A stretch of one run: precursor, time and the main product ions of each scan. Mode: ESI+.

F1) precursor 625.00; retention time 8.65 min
84.960 / 16% | 91.055 / 10% | 98.984 / 11% | 201.047 / 20% | 210.086 / 14% | 242.285 / 27% | 250.217 / 23% | 262.217 / 17% | 279.094 / 21% | 282.222 / 10% | 328.299 / 12% | 337.115 / 46% | 343.131 / 91% | 344.136 / 13% | 357.167 / 43% | 359.240 / 100% | 360.245 / 16% | 378.141 / 16% | 423.199 / 40% | 425.215 / 73% | 426.219 / 14% | 429.189 / 65% | 430.193 / 14% | 509.235 / 37% | 511.252 / 20% | 547.345 / 17% | 619.401 / 13% | 621.418 / 35%

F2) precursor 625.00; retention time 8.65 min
84.960 / 13% | 105.034 / 9% | 173.059 / 11% | 201.047 / 17% | 210.086 / 9% | 242.285 / 14% | 250.217 / 16% | 262.217 / 13% | 279.093 / 17% | 328.300 / 10% | 337.114 / 34% | 343.131 / 69% | 344.135 / 10% | 357.168 / 56% | 358.172 / 10% | 359.241 / 100% | 360.243 / 18% | 378.141 / 11% | 423.200 / 35% | 425.215 / 49% | 426.218 / 9% | 429.188 / 54% | 430.193 / 12% | 509.236 / 29% | 511.251 / 35% | 547.345 / 10% | 619.400 / 10% | 621.417 / 21%

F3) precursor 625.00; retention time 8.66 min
84.960 / 9% | 95.086 / 7% | 105.034 / 12% | 144.139 / 11% | 173.060 / 13% | 201.047 / 17% | 250.217 / 12% | 262.217 / 10% | 279.094 / 16% | 328.301 / 9% | 337.114 / 30% | 343.131 / 51% | 344.134 / 7% | 357.167 / 64% | 358.171 / 11% | 359.240 / 100% | 360.243 / 17% | 378.141 / 8% | 395.218 / 8% | 423.199 / 32% | 425.214 / 29% | 429.189 / 63% | 430.193 / 13% | 509.237 / 17% | 511.251 / 79% | 512.256 / 19% | 619.402 / 9% | 621.418 / 13%

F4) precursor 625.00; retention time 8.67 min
84.960 / 9% | 105.034 / 10% | 144.139 / 19% | 173.059 / 11% | 201.047 / 10% | 250.216 / 10% | 262.217 / 10% | 279.093 / 10% | 328.300 / 8% | 337.114 / 24% | 343.131 / 46% | 344.136 / 7% | 357.167 / 57% | 358.171 / 10% | 359.240 / 71% | 360.244 / 12% | 378.141 / 6% | 387.271 / 6% | 395.218 / 10% | 423.199 / 29% | 425.214 / 22% | 429.188 / 60% | 430.192 / 12% | 509.236 / 11% | 511.251 / 100% | 512.255 / 24% | 619.399 / 9% | 621.416 / 11%

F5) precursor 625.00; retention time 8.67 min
84.960 / 6% | 105.034 / 8% | 144.139 / 22% | 173.060 / 7% | 201.047 / 9% | 250.217 / 9% | 262.217 / 8% | 279.093 / 9% | 323.123 / 7% | 328.300 / 5% | 337.115 / 18% | 343.132 / 38% | 344.136 / 6% | 357.167 / 36% | 358.172 / 7% | 359.240 / 44% | 360.244 / 6% | 387.271 / 6% | 395.220 / 11% | 423.199 / 22% | 425.214 / 16% | 429.189 / 48% | 430.192 / 9% | 509.236 / 6% | 511.251 / 100% | 512.255 / 25% | 619.401 / 8% | 621.416 / 8%

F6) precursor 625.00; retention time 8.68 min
84.960 / 6% | 105.034 / 5% | 144.138 / 22% | 173.059 / 4% | 201.047 / 7% | 226.217 / 5% | 250.218 / 8% | 262.216 / 7% | 269.195 / 5% | 279.094 / 7% | 323.124 / 7% | 328.301 / 5% | 337.114 / 16% | 343.131 / 32% | 344.135 / 4% | 357.168 / 23% | 359.240 / 24% | 387.271 / 6% | 395.219 / 11% | 423.199 / 21% | 424.203 / 4% | 425.214 / 13% | 429.189 / 35% | 430.193 / 7% | 511.251 / 100% | 512.255 / 24% | 619.404 / 7% | 621.418 / 7%

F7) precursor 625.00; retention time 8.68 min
84.960 / 6% | 144.138 / 22% | 201.047 / 7% | 226.218 / 5% | 250.217 / 8% | 262.217 / 7% | 269.193 / 5% | 279.094 / 7% | 305.175 / 4% | 323.124 / 6% | 328.300 / 5% | 337.115 / 15% | 343.132 / 28% | 357.168 / 12% | 359.241 / 13% | 365.195 / 4% | 387.272 / 7% | 395.219 / 10% | 423.199 / 20% | 424.202 / 4% | 425.215 / 13% | 429.189 / 24% | 430.193 / 5% | 511.252 / 100% | 512.255 / 25% | 513.260 / 4% | 619.403 / 7% | 621.417 / 6%

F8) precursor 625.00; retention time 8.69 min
84.960 / 5% | 144.139 / 16% | 201.047 / 6% | 210.088 / 3% | 226.217 / 4% | 250.217 / 7% | 262.217 / 7% | 269.194 / 4% | 279.094 / 7% | 282.223 / 4% | 305.176 / 4% | 323.124 / 4% | 328.300 / 4% | 337.115 / 14% | 343.132 / 26% | 357.167 / 6% | 359.239 / 6% | 365.195 / 5% | 387.272 / 6% | 395.219 / 8% | 423.199 / 17% | 425.214 / 11% | 429.189 / 17% | 511.251 / 100% | 512.255 / 24% | 513.256 / 4% | 619.402 / 7% | 621.418 / 6%

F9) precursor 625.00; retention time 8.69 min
84.960 / 6% | 95.086 / 3% | 144.139 / 11% | 201.047 / 6% | 210.086 / 3% | 250.217 / 8% | 262.217 / 7% | 269.195 / 3% | 279.094 / 6% | 282.223 / 4% | 305.175 / 4% | 328.301 / 4% | 337.115 / 13% | 343.132 / 23% | 344.137 / 4% | 365.197 / 4% | 378.142 / 3% | 387.272 / 6% | 395.220 / 6% | 423.200 / 16% | 425.215 / 12% | 429.190 / 12% | 509.237 / 3% | 511.251 / 100% | 512.255 / 24% | 513.258 / 4% | 619.402 / 7% | 621.418 / 5%

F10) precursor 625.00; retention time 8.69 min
84.960 / 5% | 100.076 / 3% | 144.139 / 6% | 201.047 / 6% | 210.088 / 3% | 250.217 / 8% | 262.217 / 7% | 269.195 / 3% | 279.093 / 6% | 282.222 / 4% | 299.219 / 4% | 305.175 / 4% | 328.300 / 4% | 337.114 / 11% | 343.132 / 20% | 344.136 / 3% | 365.196 / 5% | 387.271 / 7% | 395.220 / 5% | 423.200 / 13% | 425.214 / 11% | 429.189 / 8% | 509.236 / 3% | 511.252 / 100% | 512.255 / 24% | 513.257 / 4% | 619.403 / 7% | 621.418 / 6%

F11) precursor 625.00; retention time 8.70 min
84.960 / 5% | 100.076 / 3% | 119.086 / 3% | 144.139 / 3% | 201.047 / 7% | 250.217 / 8% | 262.218 / 7% | 279.094 / 7% | 282.222 / 5% | 298.348 / 4% | 299.219 / 6% | 305.175 / 4% | 328.301 / 4% | 337.115 / 10% | 343.132 / 18% | 365.195 / 4% | 383.277 / 3% | 387.272 / 9% | 395.220 / 4% | 423.199 / 11% | 425.215 / 11% | 429.189 / 7% | 509.239 / 3% | 511.252 / 100% | 512.255 / 24% | 513.259 / 4% | 619.402 / 7% | 621.417 / 6%

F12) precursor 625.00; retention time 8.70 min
84.960 / 6% | 91.055 / 3% | 95.086 / 3% | 100.076 / 3% | 201.047 / 7% | 250.217 / 8% | 262.217 / 8% | 279.093 / 7% | 282.221 / 5% | 298.347 / 11% | 299.220 / 9% | 305.174 / 4% | 319.224 / 3% | 328.300 / 4% | 337.116 / 9% | 339.192 / 3% | 343.132 / 15% | 365.195 / 4% | 383.278 / 3% | 387.272 / 11% | 423.200 / 8% | 425.215 / 9% | 429.190 / 8% | 511.251 / 100% | 512.256 / 24% | 513.257 / 4% | 619.403 / 8% | 621.418 / 6%

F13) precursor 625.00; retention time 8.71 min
84.960 / 7% | 91.055 / 3% | 201.047 / 8% | 250.217 / 9% | 262.217 / 9% | 279.093 / 8% | 282.223 / 6% | 298.347 / 22% | 299.220 / 12% | 299.352 / 4% | 305.176 / 3% | 319.225 / 4% | 328.300 / 5% | 337.115 / 7% | 339.193 / 3% | 343.132 / 13% | 365.196 / 4% | 383.276 / 4% | 387.272 / 13% | 423.200 / 6% | 425.215 / 9% | 429.188 / 9% | 496.264 / 4% | 511.252 / 100% | 512.255 / 25% | 513.257 / 4% | 619.402 / 8% | 621.417 / 6%

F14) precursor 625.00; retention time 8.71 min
84.960 / 6% | 201.047 / 7% | 250.217 / 10% | 262.217 / 8% | 279.093 / 8% | 282.221 / 6% | 298.347 / 25% | 299.219 / 14% | 299.350 / 5% | 319.226 / 4% | 328.300 / 5% | 337.115 / 5% | 342.317 / 3% | 343.131 / 10% | 347.183 / 3% | 365.194 / 4% | 383.277 / 3% | 387.271 / 14% | 423.198 / 5% | 425.215 / 8% | 429.187 / 10% | 496.263 / 3% | 509.237 / 3% | 511.252 / 100% | 512.255 / 24% | 513.260 / 4% | 619.403 / 8% | 621.417 / 6%

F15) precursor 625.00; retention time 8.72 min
84.960 / 7% | 201.047 / 8% | 250.217 / 9% | 262.217 / 8% | 269.193 / 3% | 279.094 / 8% | 282.222 / 5% | 298.347 / 23% | 299.220 / 15% | 299.350 / 4% | 305.175 / 3% | 319.225 / 3% | 328.301 / 4% | 337.115 / 4% | 342.316 / 3% | 343.132 / 7% | 347.183 / 3% | 365.195 / 4% | 387.271 / 14% | 423.201 / 6% | 425.215 / 6% | 429.188 / 10% | 509.238 / 3% | 511.252 / 100% | 512.255 / 24% | 513.258 / 5% | 619.402 / 6% | 621.417 / 5%

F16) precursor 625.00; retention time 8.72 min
84.960 / 6% | 201.047 / 7% | 250.217 / 10% | 262.218 / 8% | 279.093 / 7% | 282.223 / 6% | 298.347 / 15% | 299.219 / 11% | 305.176 / 3% | 319.224 / 3% | 328.301 / 4% | 337.115 / 3% | 342.317 / 3% | 343.132 / 4% | 347.184 / 3% | 365.194 / 3% | 387.272 / 12% | 389.354 / 3% | 413.198 / 3% | 423.199 / 6% | 425.216 / 5% | 429.190 / 9% | 509.238 / 5% | 511.252 / 100% | 512.255 / 24% | 513.258 / 5% | 619.403 / 5% | 621.418 / 4%

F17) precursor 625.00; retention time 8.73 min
84.960 / 6% | 201.047 / 6% | 250.217 / 9% | 262.216 / 8% | 279.093 / 6% | 282.221 / 5% | 298.347 / 9% | 299.220 / 8% | 305.174 / 3% | 328.301 / 4% | 342.316 / 3% | 343.133 / 4% | 347.185 / 3% | 365.198 / 3% | 387.272 / 10% | 389.246 / 4% | 389.353 / 6% | 413.191 / 4% | 423.200 / 7% | 425.215 / 5% | 429.189 / 7% | 509.236 / 5% | 511.251 / 100% | 512.255 / 24% | 513.259 / 4% | 518.278 / 3% | 619.402 / 5% | 621.414 / 4%

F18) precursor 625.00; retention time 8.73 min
84.960 / 7% | 201.047 / 7% | 250.159 / 3% | 250.217 / 10% | 262.217 / 9% | 279.093 / 7% | 282.223 / 5% | 298.347 / 5% | 299.220 / 7% | 305.175 / 3% | 328.301 / 5% | 342.316 / 4% | 347.185 / 3% | 365.196 / 3% | 387.272 / 9% | 389.250 / 4% | 389.353 / 11% | 413.193 / 4% | 423.199 / 8% | 425.215 / 4% | 429.189 / 5% | 509.237 / 9% | 511.252 / 100% | 512.255 / 24% | 513.259 / 4% | 518.276 / 3% | 619.404 / 5% | 621.419 / 4%

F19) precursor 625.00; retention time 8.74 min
84.960 / 7% | 201.047 / 9% | 250.217 / 12% | 262.217 / 11% | 276.098 / 3% | 279.094 / 9% | 282.221 / 6% | 299.220 / 6% | 304.301 / 4% | 305.177 / 4% | 328.301 / 5% | 342.315 / 5% | 365.195 / 3% | 387.272 / 9% | 389.251 / 6% | 389.352 / 19% | 390.356 / 5% | 413.193 / 6% | 423.200 / 7% | 425.215 / 6% | 429.189 / 4% | 509.236 / 11% | 511.251 / 100% | 512.255 / 25% | 513.257 / 4% | 518.278 / 4% | 619.402 / 6% | 621.417 / 4%

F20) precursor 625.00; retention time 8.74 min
84.960 / 9% | 201.047 / 10% | 222.185 / 6% | 250.217 / 14% | 262.217 / 14% | 279.094 / 11% | 282.221 / 7% | 299.219 / 4% | 304.300 / 6% | 319.225 / 4% | 328.301 / 5% | 340.299 / 4% | 342.315 / 7% | 353.137 / 5% | 387.271 / 10% | 389.248 / 4% | 389.352 / 27% | 390.356 / 7% | 405.180 / 4% | 413.194 / 7% | 423.199 / 8% | 425.214 / 7% | 509.237 / 16% | 511.251 / 100% | 512.255 / 24% | 513.258 / 5% | 619.403 / 6% | 621.416 / 5%

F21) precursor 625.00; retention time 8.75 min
84.960 / 12% | 91.054 / 6% | 95.086 / 6% | 201.046 / 14% | 222.185 / 11% | 250.160 / 6% | 250.216 / 17% | 262.217 / 18% | 279.093 / 16% | 282.223 / 9% | 304.300 / 8% | 319.224 / 5% | 328.301 / 7% | 342.315 / 9% | 347.121 / 6% | 353.137 / 15% | 387.270 / 9% | 389.353 / 31% | 390.356 / 7% | 405.178 / 6% | 413.194 / 7% | 423.201 / 8% | 425.217 / 9% | 509.236 / 19% | 511.251 / 100% | 512.255 / 22% | 619.401 / 8% | 621.414 / 5%

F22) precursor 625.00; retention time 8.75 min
84.960 / 16% | 91.055 / 7% | 95.086 / 7% | 187.112 / 10% | 201.047 / 18% | 222.186 / 15% | 250.160 / 7% | 250.217 / 20% | 262.217 / 23% | 276.097 / 8% | 279.093 / 20% | 282.222 / 10% | 304.301 / 7% | 328.301 / 9% | 342.315 / 11% | 347.120 / 12% | 353.137 / 37% | 387.271 / 11% | 389.353 / 28% | 405.180 / 9% | 413.195 / 8% | 423.201 / 7% | 425.215 / 12% | 509.236 / 25% | 511.252 / 100% | 512.255 / 22% | 540.289 / 8% | 619.401 / 9%

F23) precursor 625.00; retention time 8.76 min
84.960 / 17% | 91.055 / 10% | 187.112 / 23% | 201.046 / 18% | 222.186 / 15% | 250.159 / 9% | 250.217 / 26% | 262.217 / 26% | 269.195 / 8% | 276.098 / 9% | 279.093 / 19% | 282.221 / 11% | 315.195 / 10% | 319.224 / 8% | 328.300 / 10% | 347.119 / 26% | 353.137 / 69% | 357.166 / 15% | 389.352 / 17% | 405.179 / 8% | 423.201 / 9% | 425.216 / 14% | 509.236 / 24% | 511.251 / 100% | 512.256 / 21% | 540.291 / 10% | 545.332 / 9% | 619.403 / 8%

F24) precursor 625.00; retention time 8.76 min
84.960 / 15% | 91.055 / 9% | 95.086 / 8% | 109.101 / 8% | 178.933 / 8% | 187.112 / 45% | 201.047 / 19% | 222.185 / 10% | 250.159 / 8% | 250.216 / 22% | 262.216 / 25% | 269.192 / 9% | 276.097 / 9% | 279.093 / 20% | 282.222 / 11% | 315.195 / 18% | 328.300 / 8% | 342.317 / 10% | 347.120 / 34% | 353.137 / 89% | 354.141 / 11% | 357.168 / 24% | 423.199 / 8% | 425.216 / 10% | 509.237 / 19% | 511.251 / 100% | 512.256 / 24% | 540.291 / 8%

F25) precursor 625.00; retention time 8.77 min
84.960 / 12% | 91.055 / 7% | 178.932 / 9% | 187.112 / 64% | 188.115 / 9% | 201.046 / 17% | 250.217 / 21% | 262.216 / 23% | 269.192 / 10% | 274.217 / 7% | 276.097 / 9% | 279.094 / 17% | 282.220 / 7% | 315.195 / 26% | 319.226 / 7% | 337.115 / 7% | 343.131 / 9% | 347.120 / 40% | 353.137 / 98% | 354.140 / 13% | 355.138 / 7% | 357.168 / 34% | 423.199 / 7% | 425.214 / 7% | 429.191 / 9% | 509.236 / 15% | 511.251 / 100% | 512.256 / 26%

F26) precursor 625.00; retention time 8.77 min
84.960 / 11% | 91.055 / 6% | 95.086 / 6% | 178.933 / 9% | 187.112 / 76% | 188.115 / 11% | 199.114 / 6% | 201.047 / 15% | 213.128 / 6% | 250.217 / 19% | 262.217 / 20% | 269.193 / 10% | 276.098 / 9% | 279.094 / 17% | 282.221 / 8% | 315.195 / 30% | 328.301 / 7% | 337.115 / 8% | 343.132 / 12% | 347.120 / 40% | 353.137 / 99% | 354.141 / 13% | 357.167 / 40% | 358.172 / 7% | 425.216 / 7% | 509.237 / 14% | 511.252 / 100% | 512.256 / 23%

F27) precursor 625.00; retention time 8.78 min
84.960 / 10% | 91.055 / 6% | 178.932 / 7% | 187.112 / 79% | 188.116 / 10% | 199.112 / 6% | 201.048 / 17% | 250.218 / 19% | 262.217 / 20% | 269.193 / 11% | 276.098 / 8% | 279.094 / 17% | 282.223 / 7% | 315.196 / 32% | 316.199 / 7% | 337.115 / 11% | 340.301 / 6% | 343.132 / 15% | 347.121 / 38% | 353.137 / 100% | 354.141 / 13% | 357.168 / 45% | 358.172 / 8% | 395.240 / 8% | 423.202 / 6% | 509.237 / 14% | 511.252 / 89% | 512.255 / 21%

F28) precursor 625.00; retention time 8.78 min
84.960 / 11% | 91.055 / 7% | 115.055 / 6% | 128.063 / 6% | 173.059 / 6% | 178.932 / 7% | 187.112 / 76% | 188.115 / 10% | 201.047 / 15% | 250.217 / 20% | 262.217 / 22% | 269.192 / 10% | 276.098 / 9% | 279.094 / 17% | 282.222 / 7% | 315.196 / 31% | 328.301 / 8% | 337.115 / 17% | 343.132 / 22% | 347.120 / 38% | 353.137 / 100% | 354.141 / 12% | 357.168 / 48% | 358.172 / 8% | 395.240 / 10% | 509.238 / 21% | 511.252 / 86% | 512.255 / 21%

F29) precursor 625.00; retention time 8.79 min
84.960 / 12% | 91.055 / 7% | 95.086 / 7% | 165.070 / 7% | 178.932 / 8% | 187.112 / 62% | 201.047 / 18% | 250.217 / 21% | 262.217 / 28% | 269.194 / 11% | 274.217 / 8% | 276.097 / 10% | 279.093 / 22% | 282.223 / 8% | 315.196 / 26% | 328.301 / 8% | 337.114 / 27% | 343.132 / 33% | 343.245 / 8% | 347.120 / 38% | 353.137 / 100% | 354.141 / 13% | 357.168 / 48% | 358.171 / 8% | 395.241 / 12% | 509.236 / 28% | 511.252 / 74% | 512.256 / 18%

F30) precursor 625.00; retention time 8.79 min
84.960 / 15% | 95.086 / 10% | 165.070 / 10% | 187.112 / 49% | 201.047 / 25% | 250.217 / 27% | 262.217 / 37% | 269.192 / 11% | 274.218 / 10% | 276.098 / 13% | 279.093 / 24% | 282.222 / 11% | 315.195 / 19% | 328.300 / 9% | 329.209 / 11% | 337.115 / 35% | 342.316 / 9% | 343.132 / 52% | 343.243 / 16% | 347.121 / 37% | 353.137 / 100% | 354.142 / 13% | 357.168 / 46% | 395.240 / 12% | 509.236 / 38% | 510.242 / 9% | 511.251 / 74% | 512.255 / 17%

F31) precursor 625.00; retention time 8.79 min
84.960 / 23% | 128.063 / 12% | 165.071 / 16% | 187.112 / 33% | 201.047 / 30% | 250.217 / 39% | 262.217 / 45% | 274.217 / 13% | 276.097 / 18% | 279.094 / 36% | 282.222 / 15% | 315.195 / 15% | 319.225 / 13% | 328.300 / 12% | 329.208 / 16% | 337.115 / 58% | 342.316 / 13% | 343.132 / 73% | 343.245 / 30% | 347.121 / 40% | 353.137 / 100% | 354.141 / 13% | 357.168 / 45% | 395.241 / 12% | 509.236 / 50% | 511.252 / 83% | 512.257 / 18% | 531.270 / 20%

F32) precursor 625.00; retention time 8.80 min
84.960 / 25% | 91.055 / 14% | 95.086 / 14% | 165.071 / 22% | 187.113 / 16% | 201.047 / 33% | 250.218 / 44% | 262.217 / 58% | 274.217 / 15% | 276.097 / 19% | 279.093 / 35% | 282.223 / 20% | 319.225 / 15% | 328.301 / 16% | 329.208 / 21% | 337.114 / 71% | 343.132 / 95% | 343.244 / 45% | 344.135 / 14% | 347.120 / 29% | 353.137 / 84% | 357.167 / 49% | 367.246 / 14% | 509.236 / 58% | 511.251 / 100% | 512.257 / 24% | 531.269 / 34% | 549.338 / 13%

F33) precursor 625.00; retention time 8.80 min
84.960 / 19% | 91.056 / 10% | 165.071 / 14% | 201.047 / 26% | 250.216 / 31% | 262.216 / 38% | 274.217 / 12% | 276.097 / 14% | 279.093 / 26% | 282.221 / 13% | 319.225 / 15% | 328.301 / 12% | 329.207 / 14% | 337.115 / 51% | 342.315 / 12% | 343.131 / 75% | 343.245 / 34% | 344.136 / 11% | 347.122 / 13% | 353.137 / 42% | 357.167 / 46% | 367.245 / 14% | 371.239 / 13% | 509.237 / 40% | 511.251 / 100% | 512.256 / 23% | 531.267 / 32% | 549.341 / 11%

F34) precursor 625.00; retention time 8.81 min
84.960 / 17% | 165.070 / 10% | 201.047 / 20% | 250.217 / 26% | 262.217 / 33% | 274.218 / 9% | 276.098 / 10% | 279.093 / 21% | 282.222 / 11% | 319.225 / 12% | 328.301 / 10% | 329.207 / 8% | 337.114 / 33% | 340.301 / 8% | 342.316 / 10% | 343.132 / 54% | 343.244 / 25% | 353.137 / 20% | 357.168 / 50% | 358.172 / 9% | 367.245 / 13% | 371.241 / 10% | 505.313 / 9% | 509.236 / 30% | 511.252 / 100% | 512.255 / 23% | 527.327 / 8% | 531.268 / 24%

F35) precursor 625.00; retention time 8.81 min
84.960 / 12% | 91.055 / 7% | 201.047 / 15% | 250.216 / 19% | 262.217 / 24% | 265.108 / 7% | 276.097 / 8% | 279.093 / 14% | 282.221 / 10% | 319.226 / 9% | 327.157 / 12% | 328.300 / 7% | 329.172 / 8% | 337.115 / 23% | 342.316 / 9% | 343.131 / 36% | 343.244 / 16% | 353.138 / 9% | 357.167 / 48% | 358.172 / 8% | 367.245 / 8% | 509.236 / 25% | 511.251 / 100% | 512.255 / 23% | 527.330 / 7% | 531.267 / 13% | 549.341 / 8% | 571.352 / 7%

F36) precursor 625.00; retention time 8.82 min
84.960 / 8% | 128.062 / 7% | 143.086 / 6% | 201.047 / 12% | 250.217 / 15% | 262.216 / 19% | 265.107 / 7% | 274.217 / 5% | 276.097 / 6% | 279.093 / 11% | 282.221 / 7% | 319.226 / 8% | 327.157 / 18% | 328.302 / 7% | 329.172 / 9% | 337.114 / 14% | 342.317 / 7% | 343.132 / 24% | 343.243 / 8% | 353.138 / 6% | 357.167 / 43% | 358.171 / 7% | 509.236 / 21% | 511.251 / 100% | 512.255 / 23% | 527.327 / 7% | 531.270 / 7% | 549.340 / 6%

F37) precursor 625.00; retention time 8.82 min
84.960 / 8% | 119.086 / 5% | 128.062 / 8% | 143.086 / 9% | 201.046 / 9% | 250.218 / 13% | 262.217 / 14% | 265.108 / 8% | 279.093 / 10% | 282.222 / 5% | 283.264 / 7% | 319.227 / 6% | 327.157 / 26% | 328.300 / 7% | 329.172 / 8% | 337.114 / 10% | 342.316 / 5% | 343.131 / 17% | 343.241 / 5% | 357.167 / 35% | 358.171 / 7% | 505.315 / 5% | 509.236 / 17% | 511.251 / 100% | 512.255 / 26% | 527.327 / 6% | 549.342 / 6% | 571.355 / 6%

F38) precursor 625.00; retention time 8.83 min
84.960 / 7% | 119.086 / 6% | 128.062 / 10% | 143.086 / 11% | 195.117 / 5% | 201.047 / 8% | 213.128 / 8% | 250.217 / 11% | 262.217 / 12% | 265.108 / 9% | 279.094 / 8% | 283.263 / 10% | 319.225 / 6% | 327.157 / 35% | 328.161 / 6% | 328.301 / 6% | 329.172 / 8% | 337.116 / 7% | 343.132 / 11% | 357.167 / 26% | 358.172 / 5% | 433.256 / 5% | 509.236 / 14% | 511.251 / 100% | 512.255 / 25% | 527.327 / 5% | 549.339 / 5% | 571.354 / 5%

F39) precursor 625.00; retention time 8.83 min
84.960 / 6% | 119.086 / 6% | 128.062 / 13% | 132.102 / 6% | 143.085 / 13% | 165.070 / 5% | 185.132 / 5% | 195.116 / 6% | 201.046 / 8% | 213.127 / 9% | 250.217 / 9% | 262.217 / 11% | 265.108 / 8% | 279.094 / 7% | 283.263 / 14% | 327.157 / 41% | 328.161 / 7% | 328.301 / 6% | 329.171 / 7% | 343.132 / 7% | 357.167 / 17% | 388.343 / 5% | 433.256 / 6% | 509.236 / 12% | 511.251 / 100% | 512.255 / 24% | 549.342 / 5% | 571.354 / 5%

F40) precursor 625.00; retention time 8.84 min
84.960 / 5% | 128.062 / 12% | 132.102 / 8% | 143.086 / 15% | 165.070 / 6% | 185.132 / 5% | 195.117 / 7% | 201.047 / 7% | 213.127 / 10% | 250.216 / 9% | 262.216 / 10% | 265.107 / 10% | 279.094 / 8% | 283.263 / 15% | 327.157 / 46% | 328.160 / 8% | 328.301 / 6% | 329.171 / 6% | 343.132 / 6% | 357.167 / 13% | 388.342 / 7% | 410.325 / 5% | 433.256 / 7% | 509.236 / 11% | 511.251 / 100% | 512.254 / 24% | 527.328 / 5% | 549.341 / 6%

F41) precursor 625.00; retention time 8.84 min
84.960 / 6% | 128.062 / 14% | 132.102 / 10% | 143.085 / 17% | 165.070 / 6% | 185.132 / 6% | 195.116 / 7% | 201.046 / 8% | 213.127 / 11% | 250.216 / 9% | 262.217 / 11% | 265.107 / 10% | 279.093 / 8% | 283.263 / 15% | 319.224 / 5% | 327.157 / 50% | 328.161 / 9% | 328.301 / 6% | 357.168 / 9% | 388.342 / 8% | 410.324 / 6% | 433.257 / 7% | 505.313 / 5% | 509.237 / 8% | 511.251 / 100% | 512.255 / 23% | 527.327 / 6% | 549.341 / 6%

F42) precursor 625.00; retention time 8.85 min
84.960 / 7% | 128.063 / 15% | 132.102 / 9% | 143.086 / 17% | 165.071 / 7% | 185.133 / 6% | 195.117 / 8% | 201.047 / 10% | 213.127 / 11% | 250.217 / 12% | 262.217 / 14% | 265.107 / 12% | 276.098 / 7% | 279.094 / 9% | 283.264 / 14% | 327.157 / 52% | 328.160 / 8% | 328.304 / 6% | 357.168 / 6% | 388.343 / 7% | 410.326 / 6% | 505.315 / 7% | 509.237 / 7% | 511.252 / 100% | 512.255 / 24% | 527.330 / 7% | 549.340 / 7% | 571.355 / 7%

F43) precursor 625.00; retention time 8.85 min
84.960 / 9% | 128.062 / 14% | 132.102 / 7% | 143.085 / 15% | 165.071 / 7% | 195.116 / 7% | 201.047 / 9% | 213.128 / 10% | 250.217 / 13% | 262.217 / 14% | 265.107 / 12% | 276.098 / 8% | 279.093 / 9% | 283.264 / 10% | 319.225 / 6% | 327.157 / 50% | 328.161 / 8% | 328.303 / 7% | 341.209 / 6% | 388.343 / 6% | 505.315 / 7% | 509.237 / 7% | 511.252 / 100% | 512.255 / 23% | 527.328 / 8% | 549.341 / 8% | 571.353 / 7% | 593.367 / 6%

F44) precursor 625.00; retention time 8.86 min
84.960 / 9% | 128.062 / 11% | 143.085 / 12% | 149.024 / 6% | 201.047 / 9% | 207.066 / 6% | 213.127 / 8% | 250.217 / 16% | 262.217 / 16% | 265.107 / 13% | 274.216 / 6% | 276.097 / 7% | 279.093 / 11% | 319.224 / 7% | 327.157 / 42% | 328.160 / 8% | 328.306 / 7% | 341.209 / 6% | 387.270 / 7% | 483.300 / 6% | 505.316 / 8% | 509.237 / 8% | 511.251 / 100% | 512.255 / 23% | 527.327 / 9% | 549.343 / 10% | 571.355 / 7% | 593.365 / 6%

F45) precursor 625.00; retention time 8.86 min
84.960 / 8% | 128.063 / 10% | 143.085 / 9% | 149.024 / 5% | 201.048 / 10% | 207.067 / 6% | 213.128 / 6% | 250.217 / 13% | 262.217 / 14% | 265.107 / 11% | 274.217 / 6% | 276.098 / 7% | 279.094 / 8% | 319.225 / 6% | 327.158 / 40% | 328.160 / 5% | 328.305 / 6% | 387.272 / 10% | 437.215 / 5% | 483.304 / 6% | 505.315 / 7% | 509.237 / 7% | 511.252 / 100% | 512.256 / 25% | 527.327 / 8% | 549.341 / 8% | 571.356 / 8% | 593.367 / 6%

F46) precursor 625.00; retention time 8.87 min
84.960 / 8% | 128.062 / 10% | 143.086 / 6% | 201.046 / 6% | 207.066 / 5% | 213.127 / 4% | 250.217 / 12% | 262.217 / 13% | 265.107 / 11% | 274.217 / 5% | 276.097 / 5% | 279.093 / 8% | 319.225 / 5% | 327.157 / 39% | 328.160 / 7% | 387.270 / 12% | 415.267 / 5% | 437.216 / 7% | 483.303 / 5% | 505.315 / 7% | 509.235 / 7% | 511.251 / 100% | 512.255 / 23% | 513.257 / 4% | 527.327 / 6% | 549.341 / 7% | 571.353 / 6% | 593.367 / 5%

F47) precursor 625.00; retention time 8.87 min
84.960 / 6% | 115.055 / 4% | 128.062 / 10% | 143.086 / 6% | 149.023 / 4% | 201.047 / 7% | 207.066 / 5% | 250.217 / 10% | 262.217 / 12% | 265.107 / 9% | 274.217 / 4% | 279.093 / 7% | 291.161 / 4% | 319.225 / 5% | 327.157 / 47% | 328.161 / 9% | 387.271 / 11% | 437.215 / 10% | 483.303 / 4% | 505.316 / 7% | 509.238 / 8% | 511.251 / 100% | 512.255 / 25% | 513.257 / 4% | 527.329 / 7% | 549.341 / 7% | 571.353 / 5% | 593.366 / 4%

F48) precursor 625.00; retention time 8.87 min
84.960 / 6% | 91.055 / 4% | 115.055 / 4% | 128.062 / 13% | 143.086 / 8% | 201.047 / 6% | 207.066 / 4% | 226.096 / 4% | 250.217 / 10% | 262.218 / 11% | 265.108 / 9% | 279.094 / 6% | 319.225 / 4% | 327.157 / 58% | 328.160 / 10% | 333.147 / 6% | 387.271 / 9% | 415.267 / 4% | 437.215 / 14% | 505.314 / 5% | 509.237 / 7% | 511.252 / 100% | 512.256 / 25% | 513.258 / 4% | 527.328 / 6% | 549.343 / 6% | 571.353 / 4% | 593.367 / 4%

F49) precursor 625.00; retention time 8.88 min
84.960 / 5% | 115.055 / 6% | 127.054 / 4% | 128.062 / 15% | 143.086 / 9% | 201.047 / 7% | 226.096 / 5% | 250.216 / 9% | 262.216 / 9% | 265.107 / 8% | 279.094 / 6% | 283.263 / 20% | 319.226 / 5% | 327.157 / 72% | 328.160 / 13% | 333.146 / 10% | 342.316 / 4% | 387.271 / 8% | 437.215 / 18% | 483.302 / 5% | 505.313 / 6% | 509.238 / 7% | 511.251 / 100% | 512.255 / 24% | 513.258 / 4% | 527.328 / 5% | 549.341 / 6% | 571.355 / 5%

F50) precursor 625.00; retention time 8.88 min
84.960 / 7% | 115.054 / 8% | 127.054 / 6% | 128.062 / 19% | 143.086 / 11% | 165.071 / 6% | 201.047 / 8% | 226.095 / 6% | 250.217 / 11% | 262.217 / 12% | 265.108 / 8% | 279.094 / 8% | 283.263 / 100% | 284.266 / 20% | 319.225 / 6% | 327.157 / 92% | 328.161 / 17% | 333.147 / 14% | 387.271 / 6% | 402.358 / 21% | 437.215 / 24% | 505.316 / 7% | 509.238 / 6% | 511.251 / 99% | 512.255 / 23% | 527.329 / 7% | 549.341 / 6% | 571.352 / 6%

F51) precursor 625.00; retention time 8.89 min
84.960 / 2% | 115.055 / 3% | 127.054 / 2% | 128.062 / 7% | 129.069 / 2% | 143.086 / 4% | 165.070 / 2% | 201.047 / 3% | 250.216 / 4% | 262.217 / 4% | 265.107 / 2% | 279.094 / 3% | 283.263 / 100% | 284.266 / 20% | 319.225 / 2% | 327.157 / 36% | 328.160 / 6% | 333.146 / 6% | 383.277 / 2% | 402.358 / 21% | 403.361 / 5% | 411.214 / 2% | 437.214 / 9% | 505.314 / 3% | 511.251 / 31% | 512.255 / 8% | 527.326 / 2% | 549.342 / 2%

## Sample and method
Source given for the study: cover crops
Setting: hydroponic
Method: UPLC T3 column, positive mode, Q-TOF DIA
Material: root exudate
Project: CoverCrop RootExudates LCMS/MS DIA
